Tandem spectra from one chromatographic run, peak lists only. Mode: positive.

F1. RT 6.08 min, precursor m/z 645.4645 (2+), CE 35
116.9019 (3)
121.8862 (4)
133.0854 (26)
138.3834 (4)
173.4604 (100)
173.7207 (5)
177.1117 (16)
183.3944 (5)
199.1246 (5)
221.1378 (8)
257.4462 (5)
310.7924 (5)
428.5662 (5)
448.0374 (5)
467.9331 (5)
485.1260 (5)
561.0374 (5)
605.7637 (6)
746.6639 (5)
884.6012 (6)
1041.5143 (6)
1206.3799 (6)
1284.4224 (6)

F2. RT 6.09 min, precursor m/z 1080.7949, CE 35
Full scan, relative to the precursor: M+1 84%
104.1219 (30)
133.0855 (100)
177.1116 (54)
442.0332 (59)
610.9208 (55)
707.3778 (49)
716.1867 (50)
811.3652 (55)
911.0949 (53)

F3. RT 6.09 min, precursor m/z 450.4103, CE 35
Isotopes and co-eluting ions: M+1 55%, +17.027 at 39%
78.9872 (2)
203.1376 (2)
205.2198 (2)
241.1447 (2)
264.1518 (2)
450.4091 (100)

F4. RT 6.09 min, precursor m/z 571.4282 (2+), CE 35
114.0791 (6)
114.9506 (7)
118.4592 (7)
120.4755 (6)
123.5951 (7)
133.0854 (59)
134.0888 (10)
148.4516 (7)
151.5072 (8)
167.1612 (7)
173.4598 (100)
177.1118 (30)
178.1147 (11)
179.6096 (8)
219.4310 (9)
228.2033 (8)
229.1245 (8)
235.8716 (8)
371.2282 (16)
372.2306 (18)
424.8364 (9)
487.6668 (10)
555.4360 (23)
573.3606 (18)
573.5264 (15)
573.5724 (13)
720.3492 (10)
801.4672 (12)

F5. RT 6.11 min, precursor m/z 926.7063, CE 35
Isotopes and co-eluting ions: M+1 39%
143.0704 (4)
207.7804 (3)
225.0442 (3)
228.0726 (3)
285.0085 (5)
287.0066 (3)
299.0614 (7)
355.0697 (11)
357.0668 (5)
359.0279 (5)
361.0262 (4)
371.1010 (9)
408.8860 (4)
413.4957 (3)
449.0726 (4)
926.7050 (100)

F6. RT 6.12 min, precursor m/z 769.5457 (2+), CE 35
131.0699 (11)
133.0854 (100)
173.4580 (42)
175.0963 (9)
177.1117 (54)
199.1245 (19)
221.1378 (30)
221.6394 (8)
243.1502 (9)
251.6637 (8)
283.1750 (10)
309.1899 (13)
341.3411 (23)
353.2165 (14)
385.3675 (14)
397.2428 (11)
761.0312 (16)
761.5349 (21)
961.5809 (8)
1005.6226 (16)
1048.6406 (11)
1124.8180 (13)
1168.8384 (9)
1169.8572 (9)
1256.8979 (10)
1300.9274 (13)
1301.9292 (17)
1344.9340 (8)

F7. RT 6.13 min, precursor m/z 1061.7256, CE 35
120.0532 (7)
120.0801 (11)
126.8835 (9)
165.9666 (8)
187.1430 (12)
207.1119 (13)
318.1445 (19)
322.6852 (11)
379.3940 (9)
382.2164 (11)
403.2332 (13)
510.4919 (11)
554.2984 (12)
578.2952 (33)
596.3059 (100)
656.7590 (11)
667.1487 (16)
822.4820 (11)

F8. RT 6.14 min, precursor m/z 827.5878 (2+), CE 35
140.0795 (7)
145.8782 (6)
171.5132 (8)
173.4581 (100)
173.4691 (20)
173.4784 (11)
184.0727 (9)
250.0634 (10)
283.3407 (9)
322.1908 (9)
428.6656 (9)
499.8071 (8)
639.8804 (9)
725.0122 (9)
761.1447 (10)
1001.4868 (10)
1156.1477 (11)
1225.7539 (10)

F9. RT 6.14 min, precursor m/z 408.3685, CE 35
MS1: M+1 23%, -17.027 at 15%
80.9475 (71)
83.0851 (67)
89.0594 (89)
90.0628 (61)
101.0107 (46)
104.9698 (44)
133.0852 (75)
195.1221 (100)
196.1252 (83)
227.9428 (45)
264.1295 (49)
371.1105 (49)
374.2932 (47)

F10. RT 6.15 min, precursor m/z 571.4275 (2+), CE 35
133.0854 (61)
134.0891 (10)
173.4604 (100)
177.1115 (18)
178.1150 (12)
199.6266 (9)
230.6557 (9)
238.4981 (9)
246.3060 (10)
256.5883 (10)
264.2311 (9)
371.2292 (15)
372.2313 (10)
373.2328 (14)
394.8339 (9)
402.8347 (10)
449.3493 (10)
530.7454 (10)
555.4380 (20)
573.3600 (24)
573.5329 (14)
671.6373 (9)
675.9557 (9)
709.8916 (11)
742.4608 (11)
985.3181 (10)
1104.4323 (10)
1115.4103 (9)

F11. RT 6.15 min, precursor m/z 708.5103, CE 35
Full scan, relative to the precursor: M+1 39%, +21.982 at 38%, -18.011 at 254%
87.0441 (34)
89.0600 (100)
133.0859 (50)
165.9279 (25)
221.1393 (38)
327.1541 (26)
384.1468 (29)
385.1500 (36)
400.7099 (26)
497.2738 (31)
665.4617 (62)

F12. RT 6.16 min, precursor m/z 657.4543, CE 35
86.0415 (29)
87.0438 (37)
89.0592 (100)
133.0854 (83)
144.1505 (30)
151.1681 (26)
177.1117 (42)
574.3517 (33)

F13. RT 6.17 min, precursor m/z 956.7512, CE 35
124.1368 (4)
127.1068 (4)
159.8306 (4)
230.8801 (6)
238.2529 (5)
275.7961 (5)
279.3465 (6)
366.7089 (5)
377.3321 (5)
822.8231 (5)
956.7527 (100)

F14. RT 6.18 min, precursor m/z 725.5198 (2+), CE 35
131.0694 (6)
133.0855 (100)
134.0891 (7)
173.4543 (17)
173.4639 (51)
175.0963 (7)
177.1117 (50)
199.1249 (13)
221.1380 (24)
265.1637 (8)
309.1901 (8)
341.3414 (16)
353.2156 (8)
385.3676 (11)
717.0079 (7)
717.5098 (14)
725.5210 (28)
767.4562 (7)
872.5378 (7)
916.5637 (10)
960.5860 (7)
1048.6305 (7)
1080.7968 (7)
1125.8237 (10)
1168.8434 (7)
1169.8508 (7)
1213.8684 (10)
1256.8884 (7)

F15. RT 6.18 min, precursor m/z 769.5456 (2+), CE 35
131.0698 (13)
133.0854 (100)
173.4601 (54)
177.1116 (44)
199.1252 (10)
221.1377 (29)
251.6642 (8)
265.1638 (9)
309.1897 (9)
341.3406 (21)
353.2161 (10)
355.7919 (6)
385.3678 (16)
397.2430 (9)
579.4774 (9)
761.5291 (7)
769.5477 (23)
916.5656 (6)
961.5914 (7)
1036.7708 (7)
1048.6409 (9)
1123.8236 (6)
1131.3729 (7)
1168.8387 (6)
1180.7256 (6)
1212.8713 (8)
1256.9028 (9)
1257.9099 (6)

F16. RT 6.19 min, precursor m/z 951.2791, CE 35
101.9229 (43)
101.9835 (49)
133.0857 (55)
219.1481 (90)
244.7599 (79)
287.7184 (74)
372.1467 (100)
418.9588 (93)
677.4287 (84)
861.0625 (84)

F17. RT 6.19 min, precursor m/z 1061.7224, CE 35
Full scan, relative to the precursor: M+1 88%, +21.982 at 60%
106.9836 (13)
120.0804 (50)
125.8703 (14)
132.9405 (16)
136.8903 (16)
140.1443 (15)
209.0773 (18)
243.1675 (25)
272.8085 (20)
291.8811 (22)
318.1424 (48)
385.3598 (21)
441.4871 (25)
491.4357 (23)
578.2960 (51)
582.2905 (50)
596.3074 (100)
651.9743 (24)
694.5675 (20)
753.0255 (25)
835.4509 (23)

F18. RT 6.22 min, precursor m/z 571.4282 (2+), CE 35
115.0082 (6)
117.0904 (11)
133.0854 (90)
134.0889 (18)
145.0754 (19)
147.3914 (10)
171.3969 (8)
173.4602 (100)
177.1117 (25)
211.2803 (9)
221.1376 (14)
238.5576 (10)
283.8664 (8)
291.6076 (9)
371.2264 (11)
372.2295 (10)
373.2327 (16)
376.1091 (10)
494.9295 (10)
555.4340 (25)
573.3626 (25)
573.5764 (12)

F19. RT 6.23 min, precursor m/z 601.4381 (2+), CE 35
111.0788 (6)
120.1283 (6)
132.0892 (6)
133.0854 (56)
134.0888 (11)
140.5489 (8)
143.6753 (7)
145.1819 (7)
157.7881 (8)
161.8480 (9)
172.1134 (7)
173.4543 (22)
173.4632 (100)
177.1115 (20)
178.1144 (11)
184.0428 (9)
222.1412 (10)
288.8836 (9)
417.2597 (24)
568.5037 (10)
583.0779 (10)
585.4454 (13)
603.4066 (13)
603.4913 (13)
922.6917 (11)

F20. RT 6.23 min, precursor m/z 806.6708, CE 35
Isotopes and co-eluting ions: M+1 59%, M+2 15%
87.0995 (32)
118.9577 (12)
184.0724 (24)
199.1803 (17)
227.1752 (19)
231.1695 (100)
232.1732 (47)
333.0647 (14)
411.1084 (14)
458.6960 (18)
465.8686 (17)
486.2862 (14)
493.1376 (17)
503.4587 (17)
504.4598 (42)
505.4635 (72)
531.4522 (17)
532.4536 (43)
533.4563 (36)
550.4647 (16)
558.2694 (13)
650.5328 (15)
663.5485 (24)
664.5508 (93)
735.6230 (42)
762.6219 (16)
763.6183 (56)
764.0366 (13)

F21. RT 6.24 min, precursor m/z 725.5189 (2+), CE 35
131.0697 (9)
133.0854 (100)
134.0888 (9)
138.5516 (7)
155.0989 (9)
173.4594 (88)
177.1115 (41)
199.1247 (14)
219.9077 (8)
221.1377 (28)
221.6396 (13)
298.2731 (11)
309.1909 (12)
341.3406 (8)
364.2265 (8)
365.3871 (8)
415.8854 (8)
469.4633 (10)
519.1887 (9)
563.2671 (11)
829.5241 (12)
917.5629 (11)
948.9719 (9)
988.5878 (11)
1169.8513 (14)
1213.8702 (11)
1265.7820 (12)
1293.2891 (10)

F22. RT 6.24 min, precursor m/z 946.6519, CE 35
126.8633 (56)
133.0855 (100)
177.1118 (61)
229.9554 (67)
236.7552 (71)
271.9232 (76)
555.8868 (85)
613.8998 (81)

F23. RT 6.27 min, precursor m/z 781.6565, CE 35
86.0960 (100)
87.0994 (11)
107.1182 (6)
123.8786 (9)
158.0801 (8)
165.8620 (9)
227.1741 (11)
231.1697 (96)
232.1729 (32)
250.0508 (11)
304.9559 (12)
344.2536 (13)
410.2120 (11)
477.4410 (18)
478.4452 (25)
506.4391 (50)
524.4498 (12)
615.8989 (11)
637.5320 (34)
665.5557 (16)
708.6088 (13)
736.6018 (31)

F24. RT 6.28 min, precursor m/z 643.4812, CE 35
81.0071 (29)
87.0439 (38)
89.0594 (86)
133.0854 (100)
138.1041 (31)
189.8480 (30)
208.2004 (28)
212.0490 (28)
227.2672 (33)
250.7448 (30)
268.2578 (32)
336.3463 (39)
417.6856 (33)
541.7445 (39)
623.1507 (32)
643.4821 (53)

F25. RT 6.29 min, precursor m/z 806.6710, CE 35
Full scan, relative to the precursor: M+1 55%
132.1015 (4)
155.1175 (4)
173.1282 (3)
185.1643 (11)
186.1483 (7)
199.1800 (9)
213.1592 (7)
227.1749 (9)
231.1697 (100)
344.2542 (17)
374.3784 (5)
390.3732 (8)
413.2754 (8)
418.3678 (6)
485.4462 (5)
503.4566 (59)
531.4508 (56)
535.4464 (3)
548.4776 (8)
549.4616 (14)
602.5251 (3)
616.5383 (4)
630.5192 (6)
644.5349 (5)
648.5297 (29)
662.5452 (26)
733.6184 (21)
761.6133 (41)

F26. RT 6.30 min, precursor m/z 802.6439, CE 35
89.0591 (56)
95.0986 (49)
124.9160 (58)
125.0738 (52)
144.8806 (61)
146.9119 (70)
152.1730 (65)
175.0106 (79)
193.1610 (74)
197.1532 (82)
221.7415 (77)
283.2621 (93)
313.2917 (100)
703.2841 (90)

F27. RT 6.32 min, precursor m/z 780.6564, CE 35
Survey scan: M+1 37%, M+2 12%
86.0961 (74)
87.0995 (5)
155.1175 (5)
185.1642 (11)
199.1802 (5)
213.1591 (8)
227.1744 (9)
231.1698 (100)
232.1733 (11)
344.2540 (12)
392.3518 (7)
413.2751 (7)
477.4413 (38)
504.4604 (8)
505.4361 (36)
522.4633 (6)
523.4460 (9)
532.4552 (7)
533.4573 (14)
618.5172 (5)
622.5145 (30)
636.5314 (19)
649.5347 (6)
650.5369 (9)
664.5521 (5)
707.6043 (19)
735.6000 (33)
763.6201 (14)

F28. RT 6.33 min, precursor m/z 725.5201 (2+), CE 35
133.0855 (52)
134.0891 (7)
161.1168 (6)
173.4602 (100)
177.1116 (20)
186.1769 (5)
204.8465 (5)
211.9495 (5)
213.7718 (7)
221.1383 (9)
265.1635 (7)
279.2308 (7)
341.3408 (9)
450.2391 (6)
454.8416 (7)
565.2313 (6)
708.9779 (6)
718.0076 (19)
718.5126 (7)
727.0278 (10)
1038.7784 (8)
1214.8749 (10)

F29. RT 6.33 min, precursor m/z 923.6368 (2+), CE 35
154.7383 (12)
157.4314 (13)
163.3028 (11)
164.9776 (12)
165.2445 (11)
173.4613 (100)
214.5155 (14)
228.2661 (11)
274.2247 (12)
281.0499 (12)
285.0088 (18)
299.0610 (21)
327.7669 (15)
330.0447 (15)
355.0694 (34)
359.0287 (22)
371.1001 (14)
387.2753 (19)
418.6541 (13)
490.1491 (13)
553.3026 (14)
628.1058 (13)
632.9781 (13)
713.2352 (16)
776.3365 (14)
954.7547 (15)
1027.5228 (14)
1183.5651 (16)

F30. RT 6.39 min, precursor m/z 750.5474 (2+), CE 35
146.0079 (1)
148.6489 (1)
155.3430 (2)
173.4586 (20)
173.4678 (3)
231.4148 (2)
288.6339 (2)
344.8716 (2)
578.5215 (6)
615.2521 (2)
750.5468 (100)
1279.0580 (2)

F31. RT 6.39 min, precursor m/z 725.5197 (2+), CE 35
133.0855 (40)
134.0887 (4)
146.9813 (14)
173.4579 (35)
173.4671 (9)
177.1118 (12)
178.1152 (6)
183.6429 (3)
211.5926 (4)
244.2262 (4)
283.1748 (5)
289.7553 (4)
323.7343 (4)
332.4108 (4)
341.9691 (5)
348.6440 (4)
378.7560 (4)
400.8231 (4)
422.7673 (4)
542.4904 (21)
543.4940 (100)
544.4971 (15)
666.4835 (11)
667.4869 (99)
668.4911 (13)
718.0126 (8)
727.0300 (6)
727.5615 (30)

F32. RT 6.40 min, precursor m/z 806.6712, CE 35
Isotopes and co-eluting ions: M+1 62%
87.0994 (8)
132.1014 (8)
184.0730 (7)
185.1643 (22)
213.1587 (7)
231.1697 (100)
232.1731 (36)
249.7983 (7)
271.3417 (7)
290.9010 (6)
344.2541 (7)
345.2578 (11)
390.3726 (9)
485.2173 (7)
486.4491 (8)
503.4573 (27)
504.4592 (53)
531.4507 (23)
532.4543 (58)
547.2610 (8)
550.4643 (17)
631.5220 (13)
648.5315 (15)
649.5337 (54)
663.5477 (25)
734.6220 (23)
762.6174 (60)
772.1981 (8)

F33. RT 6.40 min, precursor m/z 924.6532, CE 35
128.1239 (33)
133.0856 (100)
177.1118 (64)
205.1050 (47)
224.8186 (44)
301.7062 (46)
302.2662 (59)
355.0693 (65)
369.2632 (58)
376.7318 (46)
387.2733 (49)
407.9982 (46)
655.5225 (53)

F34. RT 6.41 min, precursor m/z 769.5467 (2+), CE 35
131.0699 (11)
133.0854 (100)
161.1162 (7)
173.4624 (48)
177.1117 (59)
184.0728 (12)
199.1245 (8)
221.1379 (20)
229.6515 (6)
265.1633 (6)
283.1744 (6)
309.1902 (10)
341.3413 (17)
353.2175 (10)
355.7920 (6)
385.3683 (10)
397.2441 (7)
761.0337 (8)
761.5320 (19)
769.5445 (17)
1004.6223 (8)
1049.6472 (7)
1168.8519 (8)
1213.8693 (6)
1256.9022 (7)
1300.9236 (8)
1301.9225 (8)
1345.9558 (9)

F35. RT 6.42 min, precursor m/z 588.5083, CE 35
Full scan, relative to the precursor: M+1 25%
78.0460 (1)
81.0697 (1)
89.0595 (2)
137.0803 (1)
285.8047 (1)
428.6512 (1)
570.4982 (2)
588.5079 (100)

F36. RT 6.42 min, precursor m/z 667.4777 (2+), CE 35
119.0850 (10)
120.8177 (12)
121.9135 (10)
124.8159 (9)
133.0854 (38)
134.7520 (11)
147.3372 (17)
147.3472 (18)
147.3568 (39)
147.3670 (28)
147.3765 (17)
147.3853 (11)
153.9781 (11)
173.4591 (100)
211.3964 (15)
218.9464 (13)
221.1366 (13)
259.3360 (13)
272.5080 (15)
331.2376 (15)
478.3320 (14)
659.9694 (15)
767.6151 (16)
912.2332 (16)

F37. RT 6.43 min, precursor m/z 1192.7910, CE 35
160.9778 (3)
188.0829 (5)
203.1062 (22)
204.1093 (5)
259.1688 (100)
260.1722 (32)
318.9492 (3)
332.6574 (3)
963.1848 (4)
1111.4198 (4)
1188.2518 (4)

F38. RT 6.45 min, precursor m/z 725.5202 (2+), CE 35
133.0854 (53)
146.9815 (11)
173.4576 (86)
173.4672 (28)
177.1116 (29)
213.7200 (6)
221.1375 (16)
245.2139 (6)
282.2582 (7)
309.1905 (11)
341.3412 (9)
385.3677 (7)
402.0918 (6)
485.3667 (7)
507.7260 (7)
542.4896 (99)
543.4933 (25)
666.4817 (100)
666.5421 (9)
667.4848 (18)
707.5168 (7)
709.4009 (7)
717.5063 (9)
1174.7622 (7)
1180.2014 (9)
1212.8744 (8)
1370.7560 (8)
1443.6443 (6)

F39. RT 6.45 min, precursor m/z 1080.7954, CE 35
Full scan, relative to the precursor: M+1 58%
117.0905 (43)
121.1268 (35)
133.0855 (100)
133.1335 (33)
169.1640 (38)
244.1156 (47)
322.1509 (53)
364.1521 (51)
381.2162 (61)
670.4413 (59)
725.5574 (57)
797.2828 (58)

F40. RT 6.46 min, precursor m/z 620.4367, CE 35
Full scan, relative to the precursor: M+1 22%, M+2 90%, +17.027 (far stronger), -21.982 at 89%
89.0593 (31)
115.8978 (10)
133.0855 (30)
206.9926 (10)
227.1994 (22)
233.1899 (20)
239.1496 (10)
253.8746 (12)
277.2154 (37)
435.7172 (12)
464.2125 (12)
575.5510 (18)
603.4089 (31)
620.4391 (100)

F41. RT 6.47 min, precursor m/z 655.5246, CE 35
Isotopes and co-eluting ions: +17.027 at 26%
83.0850 (18)
89.0592 (19)
106.0497 (33)
145.0602 (36)
178.8158 (19)
251.2363 (23)
280.2629 (24)
308.2579 (100)
326.2663 (24)
350.3837 (18)
413.3004 (35)
637.5133 (52)

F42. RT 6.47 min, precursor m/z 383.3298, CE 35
68.0397 (53)
114.1024 (57)
127.0623 (53)
147.9941 (56)
155.1087 (56)
383.3337 (100)

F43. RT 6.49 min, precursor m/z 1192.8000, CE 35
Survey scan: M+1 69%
188.0825 (4)
203.1062 (17)
259.1687 (100)

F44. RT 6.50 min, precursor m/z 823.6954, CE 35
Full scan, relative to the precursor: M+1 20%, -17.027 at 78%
89.0592 (12)
106.1117 (17)
138.0646 (19)
177.1120 (17)
245.1852 (100)
246.1886 (93)
247.1910 (52)
504.4585 (36)
505.4630 (62)
506.4641 (39)
527.0162 (20)
532.4573 (29)
533.4565 (51)
534.4613 (44)
542.4880 (23)
551.4698 (23)
553.3815 (20)
647.5411 (23)
664.5499 (54)
665.5554 (72)
666.4800 (37)
725.5524 (47)
750.6452 (58)
777.6362 (27)
778.6398 (100)

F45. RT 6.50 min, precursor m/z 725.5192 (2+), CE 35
133.0855 (50)
153.2494 (5)
173.4569 (100)
173.4664 (52)
177.1116 (27)
187.4420 (6)
201.7311 (7)
221.1373 (9)
224.1661 (7)
225.7097 (8)
226.7316 (8)
274.4122 (7)
325.8603 (8)
342.3440 (8)
358.6961 (8)
371.0847 (8)
542.4881 (12)
543.4927 (52)
625.3948 (12)
667.4854 (33)
668.4894 (9)
685.8578 (8)
727.5445 (13)
1050.0781 (8)
1111.4417 (10)

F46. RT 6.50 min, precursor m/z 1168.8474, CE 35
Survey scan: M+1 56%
109.1043 (55)
113.0951 (66)
143.9581 (75)
163.8552 (79)
206.0126 (80)
208.9328 (77)
264.0576 (81)
315.0967 (100)
367.8514 (90)
391.2943 (82)
460.1126 (83)
492.3582 (81)

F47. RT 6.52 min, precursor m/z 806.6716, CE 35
89.0593 (26)
170.8608 (27)
184.0726 (35)
184.7972 (30)
210.8687 (28)
229.8169 (29)
231.1695 (100)
254.1473 (36)
342.7505 (38)
445.3320 (40)
503.4568 (88)
531.4516 (96)
648.5270 (50)
733.6210 (55)
761.6124 (47)

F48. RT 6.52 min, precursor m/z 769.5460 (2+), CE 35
131.0699 (10)
133.0854 (100)
134.0889 (7)
173.4626 (49)
177.1116 (62)
199.1248 (16)
221.1378 (31)
265.1643 (11)
273.6779 (7)
283.1737 (7)
309.1906 (10)
341.3410 (19)
353.2165 (9)
385.3680 (9)
397.2423 (7)
761.0349 (12)
761.5311 (20)
769.5461 (24)
916.5684 (7)
1004.6182 (11)
1048.6427 (9)
1092.6648 (8)
1124.8235 (8)
1125.8253 (9)
1169.8521 (8)
1212.8690 (11)
1257.9056 (9)
1300.9200 (8)

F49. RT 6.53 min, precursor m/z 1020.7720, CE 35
100.9686 (45)
103.8901 (48)
252.7443 (77)
399.2509 (81)
511.8318 (90)
945.5605 (100)

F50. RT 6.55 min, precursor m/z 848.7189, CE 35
89.0595 (72)
96.0019 (36)
129.1139 (70)
144.9788 (59)
155.8588 (67)
169.9075 (72)
177.1120 (83)
342.0839 (93)
381.3892 (86)
422.9860 (80)
480.4210 (100)
480.7850 (99)
542.2840 (83)
600.5929 (80)
633.2222 (92)
642.3901 (82)
832.9242 (80)

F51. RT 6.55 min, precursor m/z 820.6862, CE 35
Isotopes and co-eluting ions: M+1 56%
110.0960 (3)
127.1225 (3)
132.1014 (4)
154.1585 (2)
155.1173 (4)
199.1800 (13)
200.1641 (5)
227.1746 (20)
245.1853 (100)
296.1955 (3)
358.2695 (15)
374.3781 (6)
390.3729 (8)
418.3678 (5)
427.2903 (7)
485.4438 (3)
503.4565 (45)
531.4506 (55)
548.4769 (5)
549.4619 (19)
603.5326 (3)
616.5381 (5)
634.5504 (5)
644.5354 (10)
662.5451 (61)
747.6336 (22)
757.6149 (3)
775.6283 (41)

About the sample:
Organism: Homo sapiens
Instrument: Obitrap ID-X Tribrid
Study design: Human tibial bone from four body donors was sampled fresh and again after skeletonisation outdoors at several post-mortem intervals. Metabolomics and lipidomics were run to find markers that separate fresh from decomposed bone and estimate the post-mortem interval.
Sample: clinical group: deceased body donor; method: reversed-phase C18, positive ESI, lipidomics; material: tibial bone; time: 219 days post-mortem; decomposition stage: Skeletonised
Study: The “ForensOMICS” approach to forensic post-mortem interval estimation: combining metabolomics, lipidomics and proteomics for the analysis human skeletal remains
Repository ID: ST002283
